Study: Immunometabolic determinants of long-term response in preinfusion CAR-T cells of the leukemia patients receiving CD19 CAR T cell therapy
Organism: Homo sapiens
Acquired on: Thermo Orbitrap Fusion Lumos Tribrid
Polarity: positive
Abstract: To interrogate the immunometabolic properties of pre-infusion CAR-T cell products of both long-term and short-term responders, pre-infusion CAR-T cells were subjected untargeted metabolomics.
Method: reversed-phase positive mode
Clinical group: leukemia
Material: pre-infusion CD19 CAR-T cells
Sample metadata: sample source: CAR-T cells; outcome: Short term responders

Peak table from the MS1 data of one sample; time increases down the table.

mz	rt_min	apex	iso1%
154.0050	12.06	4.9e5	-
291.8898	12.06	4.7e5	-
143.9809	12.06	4.6e5	-
161.9695	12.06	4.4e5	-
181.9883	12.06	4.4e5	-
142.9911	12.06	4.3e5	-
293.8853	12.06	3.9e5	-
185.9835	12.06	3.9e5	-
152.9471	12.06	3.8e5	-
314.9437	12.06	3.5e5	-
403.8751	12.06	3.4e5	-
214.9175	12.06	3.4e5	-
188.9786	12.06	3.3e5	-
259.9359	12.06	3.2e5	-
145.9544	12.06	3.1e5	-
270.9197	12.06	2.9e5	-
140.9856	12.06	2.8e5	-
291.9278	12.06	2.7e5	-
138.0273	12.06	2.7e5	-
844.5369	12.06	2.6e5	-
116.9719	12.06	2.6e5	-
350.8929	12.06	2.4e5	-
332.9164	12.06	2.2e5	-
129.9791	12.06	2.2e5	-
398.7620	12.06	2.1e5	59
802.6609	12.06	2.1e5	-
144.9568	12.06	2.0e5	-
277.9100	12.06	2.0e5	-
412.7777	12.06	1.9e5	-
152.0473	12.06	1.9e5	-
385.9022	12.06	1.9e5	-
232.9283	12.06	1.9e5	-
138.9800	12.06	1.8e5	-
238.9075	12.06	1.8e5	-
163.9650	12.06	1.8e5	-
354.9323	12.06	1.7e5	-
139.0178	12.07	9.5e5	-
165.9828	12.07	8.8e5	-
223.9885	12.07	7.0e5	-
111.5218	12.07	6.1e5	-
207.0175	12.07	5.9e5	-
165.9909	12.07	4.4e5	-
112.9667	12.07	4.3e5	-
209.0129	12.07	3.0e5	-
490.8176	12.07	3.0e5	-
101.5087	12.07	2.8e5	-
100.0139	12.07	2.4e5	-
102.5355	12.07	2.3e5	-
111.5189	12.07	2.0e5	-
138.9952	12.07	1.8e5	-
171.0056	12.07	1.8e5	-
115.9640	12.08	1.0e6	-
147.0309	12.08	6.1e5	-
156.9906	12.08	4.8e5	-
113.0166	12.08	4.7e5	-
235.9624	12.08	4.7e5	-
100.0111	12.08	3.3e5	-
233.9668	12.08	3.2e5	-
117.9595	12.08	3.1e5	-
251.9394	12.08	2.1e5	-
158.9860	12.08	2.1e5	-
200.9724	12.08	1.8e5	-
253.9350	12.08	1.7e5	-
132.0035	12.09	5.4e5	-
150.0142	12.09	3.2e5	-
137.9874	12.09	2.6e5	-
122.0713	12.10	8.3e5	-
137.0820	12.10	3.8e5	-
138.1025	12.10	3.7e5	-
173.0301	12.10	3.6e5	-
150.1026	12.10	3.4e5	-
167.0927	12.10	3.1e5	-
130.0974	12.10	3.0e5	-
161.0821	12.10	2.7e5	-
128.0818	12.10	2.7e5	-
164.1182	12.10	2.5e5	-
130.1338	12.10	2.5e5	-
142.0975	12.10	2.1e5	-
178.1340	12.10	2.1e5	-
114.1025	12.10	1.9e5	-
154.0975	12.10	1.9e5	-
152.1182	12.10	1.7e5	-
158.9613	12.11	1.3e6	-
158.0028	12.11	1.2e6	-
113.9636	12.11	1.0e6	-
145.0353	12.11	7.0e5	-
186.9564	12.11	6.2e5	-
129.1021	12.11	4.7e5	-
115.0865	12.11	4.3e5	-
195.9935	12.11	4.1e5	-
131.0814	12.11	3.1e5	-
126.9719	12.11	2.3e5	-
125.0819	12.11	2.3e5	-
154.9669	12.11	2.1e5	-
199.9880	12.11	1.9e5	-
169.1447	12.11	1.7e5	-
110.0200	12.12	3.2e5	-
128.9507	12.12	2.6e5	-
163.0978	12.13	8.4e5	10
202.1086	12.13	4.9e5	-
179.0928	12.14	1.5e6	10
113.0709	12.14	9.0e5	6
125.0838	12.14	6.2e5	8
123.0793	12.14	5.3e5	-
181.1085	12.14	2.5e5	-
121.0635	12.14	2.4e5	-
166.0974	12.14	2.3e5	-
176.1057	12.14	2.1e5	-
135.0791	12.14	1.9e5	-
149.0950	12.14	1.7e5	-
197.1033	12.17	1.2e6	-
612.6277	12.18	6.4e5	-
627.5350	12.18	3.1e5	-
790.5591	12.18	1.8e5	-
122.0965	12.21	1.2e6	-
111.0201	12.21	9.1e5	-
144.9822	12.21	4.3e5	-
176.0135	12.26	2.4e5	-
130.9663	12.36	2.1e5	-
131.1178	12.38	1.1e6	-
122.0964	12.38	5.3e5	-
113.9636	12.40	1.5e6	-
124.0869	12.44	4.1e5	-
111.0202	12.45	2.8e5	-
193.9892	12.50	2.1e5	-
131.1178	12.51	1.2e6	-
161.0501	12.51	1.7e5	-
154.9903	12.53	8.9e5	-
182.9853	12.53	7.4e5	-
171.9929	12.53	3.8e5	-
143.0396	12.54	9.6e5	4
128.9507	12.54	7.1e5	-
130.0079	12.54	7.1e5	5
186.9564	12.54	6.6e5	-
130.9664	12.54	4.0e5	-
199.9880	12.54	3.5e5	-
148.0186	12.54	2.5e5	-
236.9388	12.54	2.4e5	-
102.0130	12.54	2.2e5	-
169.9773	12.55	7.8e5	5
137.9874	12.55	5.2e5	-
141.0658	12.55	3.2e5	-
120.0236	12.55	3.2e5	-
162.9981	12.55	2.3e5	-
156.9660	12.57	2.2e5	-
111.9844	12.58	2.0e5	-
130.9664	12.59	4.4e5	-
139.9821	12.59	2.7e5	-
130.0079	12.62	5.5e5	-
176.9720	12.62	3.7e5	-
111.0916	12.64	2.0e5	-
140.0818	12.67	8.9e5	-
127.0866	12.67	7.3e5	-
113.0709	12.67	4.8e5	-
125.0363	12.67	2.8e5	-
126.1026	12.67	2.5e5	-
131.0815	12.68	3.2e5	-
131.9742	12.70	1.7e5	-
255.1776	12.71	1.7e5	-
123.0553	12.72	1.5e6	-
113.1073	12.72	6.0e5	-
131.0815	12.72	3.9e5	-
201.1234	12.72	3.3e5	-
125.0363	12.72	3.3e5	-
116.0526	12.72	2.2e5	-
140.0818	12.73	1.2e6	7
197.1034	12.73	7.6e5	8
113.0709	12.73	5.2e5	-
129.1022	12.73	5.0e5	7
185.0922	12.73	4.1e5	-
141.1022	12.73	1.8e5	-
179.0928	12.74	4.8e5	10
127.0866	12.75	9.0e5	-
187.1078	12.76	3.6e5	-
173.1284	12.77	8.8e5	-
113.1073	12.77	6.7e5	-
115.0865	12.77	6.3e5	-
139.9820	12.77	5.6e5	-
145.0972	12.77	3.8e5	-
125.9862	12.78	8.0e5	-
169.9773	12.78	7.2e5	-
172.9770	12.78	6.7e5	-
137.9873	12.78	5.6e5	-
171.9929	12.78	4.7e5	-
124.0394	12.78	3.8e5	12
167.0128	12.78	3.4e5	-
172.0185	12.78	3.2e5	-
139.9878	12.78	2.3e5	-
144.9822	12.78	1.9e5	-
120.0236	12.79	5.4e5	-
143.0396	12.81	9.7e5	6
139.9821	12.81	5.5e5	-
118.0862	12.82	1.5e6	-
199.9880	12.82	3.6e5	-
143.9969	12.82	2.4e5	-
303.8840	12.82	2.0e5	-
111.9844	12.82	1.8e5	-
125.9862	12.83	8.2e5	-
176.9720	12.83	4.5e5	-
125.0363	12.85	3.7e5	-
162.9981	12.86	2.4e5	-
125.0363	12.89	3.5e5	-
156.9660	12.89	3.1e5	-
193.9892	12.90	2.7e5	-
125.9862	12.93	7.3e5	-
120.0236	12.93	5.7e5	-
128.9508	12.95	9.3e5	-
120.0236	12.99	6.4e5	-
130.9664	13.03	7.7e5	-
125.0363	13.03	4.3e5	-
120.0236	13.04	7.0e5	-
125.0363	13.07	4.0e5	10
115.0865	13.10	4.3e5	-
130.0498	13.10	3.5e5	-
127.0390	13.13	3.8e5	17
120.0236	13.15	6.7e5	-
137.1324	13.16	4.0e5	-
102.0130	13.16	3.9e5	-
148.9771	13.16	2.4e5	-
125.0363	13.19	4.8e5	-
115.0865	13.20	5.0e5	-
145.0353	13.21	4.2e5	-
167.0896	13.21	2.2e5	-
137.1324	13.24	4.5e5	-
462.1467	13.24	4.4e5	-
176.0135	13.24	2.1e5	-
178.2834	13.24	1.7e5	-
114.9714	13.25	4.0e5	-
130.0079	13.26	1.1e6	-
127.0390	13.26	4.6e5	-
141.0658	13.27	6.2e5	-
236.9388	13.27	3.2e5	-
115.0865	13.28	4.8e5	-
207.9853	13.28	2.6e5	-
125.0363	13.29	5.5e5	-
137.1324	13.30	5.0e5	-
186.9564	13.33	9.5e5	-
113.1073	13.34	5.8e5	-
115.0865	13.34	4.4e5	-
130.9664	13.35	6.6e5	-
137.1324	13.35	5.0e5	-
124.0394	13.37	5.3e5	-
139.0501	13.37	2.8e5	-
148.0186	13.40	3.7e5	-
137.0708	13.41	1.9e5	-
131.0523	13.42	2.2e5	-
113.1073	13.43	6.3e5	-
115.0865	13.43	4.3e5	-
124.0393	13.46	5.7e5	8
115.0865	13.46	5.5e5	-
137.1324	13.48	6.0e5	-
178.2845	13.48	1.8e5	-
137.0709	13.48	1.8e5	-
199.9967	13.48	1.7e5	-
113.1073	13.51	5.9e5	-
242.2016	13.51	2.2e5	-
463.1474	13.52	1.7e5	-
130.9664	13.54	5.6e5	-
200.9721	13.55	5.0e5	-
495.8335	13.56	4.3e5	33
150.0143	13.56	2.8e5	-
477.8229	13.56	2.0e5	-
124.0393	13.57	6.1e5	-
127.0390	13.57	5.8e5	-
127.0866	13.57	4.5e5	-
159.9648	13.57	1.7e5	-
137.1324	13.58	5.7e5	-
132.0036	13.58	3.9e5	-
113.1072	13.61	6.1e5	-
178.2856	13.61	2.5e5	-
137.1324	13.62	6.3e5	-
124.0393	13.65	5.5e5	-
115.0865	13.65	4.9e5	-
114.0549	13.65	4.4e5	-
113.1072	13.67	6.2e5	-
122.0193	13.69	3.6e5	-
127.0390	13.71	6.1e5	-
178.2830	13.71	2.2e5	-
477.8229	13.73	4.9e5	38
184.9857	13.73	2.7e5	-
182.9853	13.74	9.7e5	-
159.9691	13.74	8.7e5	-
495.8335	13.74	8.0e5	-
113.1073	13.74	6.7e5	-
113.0345	13.74	5.8e5	-
139.9632	13.74	2.9e5	-
131.9742	13.74	2.0e5	-
139.9878	13.74	1.8e5	-
155.9744	13.74	1.8e5	-
135.9453	13.77	3.1e5	-
270.2424	13.77	2.7e5	-
137.1324	13.78	7.3e5	-
139.0501	13.79	3.2e5	-
127.0390	13.80	6.2e5	8
199.1693	13.80	5.7e5	-
115.0865	13.80	4.9e5	-
241.1983	13.81	1.5e6	-
141.0658	13.81	7.3e5	-
113.1072	13.81	6.7e5	-
124.0393	13.81	6.2e5	-
137.0709	13.81	2.0e5	-
120.0556	13.81	1.9e5	-
125.0363	13.82	6.0e5	-
159.0764	13.82	1.8e5	-
390.1124	13.82	1.7e5	-
167.9770	13.83	1.8e5	-
137.1324	13.84	6.3e5	-
327.0083	13.84	6.2e5	-
114.0549	13.84	4.7e5	-
127.0389	13.85	6.4e5	-
331.0023	13.85	2.2e5	-
113.1072	13.87	6.3e5	-
124.0393	13.87	5.5e5	-
115.0865	13.89	4.9e5	-
125.0363	13.90	5.5e5	-
139.9821	13.91	1.3e6	-
155.0815	13.92	5.4e5	-
130.0079	13.93	9.9e5	-
113.1073	13.93	7.2e5	-
128.9508	13.93	6.6e5	-
130.0498	13.93	5.9e5	-
167.0815	13.93	1.8e5	-
126.1365	13.93	1.7e5	-
141.0658	13.94	7.0e5	-
125.0363	13.94	6.1e5	-
111.0552	13.94	3.6e5	-
178.2847	13.94	2.4e5	-
123.1168	13.94	2.0e5	-
185.1537	13.95	1.7e5	-
113.1072	13.98	6.1e5	-
114.0549	13.98	4.9e5	-
113.1073	14.01	6.2e5	-
130.0079	14.02	9.2e5	-
137.1324	14.02	7.4e5	-
128.9507	14.03	5.7e5	-
130.0498	14.04	6.0e5	-
141.0658	14.05	7.8e5	-
114.0549	14.05	4.8e5	-
141.0546	14.05	1.7e5	-
127.0390	14.06	6.9e5	-
135.9453	14.07	5.0e5	-
125.0363	14.08	6.8e5	-
130.0498	14.08	6.0e5	-
141.0910	14.08	2.2e5	-
123.0804	14.08	2.1e5	-
137.1324	14.09	7.8e5	-
227.2191	14.10	5.9e5	-
269.9775	14.10	1.7e5	-
130.0079	14.11	8.7e5	-
141.0658	14.12	7.4e5	10
113.1073	14.12	6.7e5	-
135.9453	14.13	5.3e5	-
114.0549	14.14	4.7e5	-
137.1324	14.16	8.3e5	-
375.0776	14.16	2.3e5	-
139.9821	14.18	1.1e6	-
135.9453	14.18	4.9e5	-
178.2856	14.18	2.3e5	-
113.1073	14.19	7.0e5	-
124.0394	14.19	6.7e5	-
389.1118	14.19	5.7e5	-
171.0764	14.19	3.5e5	-
145.0680	14.19	3.3e5	-
110.0600	14.19	2.4e5	-
197.1537	14.19	2.3e5	-
593.1577	14.19	2.1e5	-
127.0390	14.20	7.1e5	-
149.0449	14.20	4.8e5	-
131.0523	14.20	2.5e5	-
504.1083	14.20	1.7e5	-
359.0642	14.21	2.1e5	-
111.0440	14.21	1.8e5	-
110.0087	14.22	1.8e5	-
135.9453	14.24	5.4e5	-
114.0549	14.26	5.0e5	-
181.1588	14.26	1.7e5	-
329.0053	14.27	5.9e5	-
115.0501	14.27	3.7e5	-
127.0390	14.28	7.3e5	-
125.0363	14.28	7.0e5	6
139.0501	14.28	3.8e5	-
113.1072	14.31	7.5e5	-
124.0393	14.31	6.7e5	-
130.0498	14.31	6.3e5	-
114.0549	14.31	5.1e5	-
447.1180	14.31	4.2e5	-
111.0552	14.31	4.2e5	-
142.0499	14.31	2.3e5	-
139.9821	14.32	1.2e6	-
130.0079	14.32	8.5e5	-
115.0865	14.32	4.8e5	-
152.0707	14.32	2.1e5	-
167.1066	14.33	2.2e5	-
359.0286	14.34	2.9e5	-
135.1168	14.34	2.4e5	-
170.0811	14.35	4.5e5	-
132.0655	14.35	3.6e5	-
107.0855	14.35	2.3e5	-
245.2296	14.36	1.4e6	15
113.1072	14.36	6.3e5	-
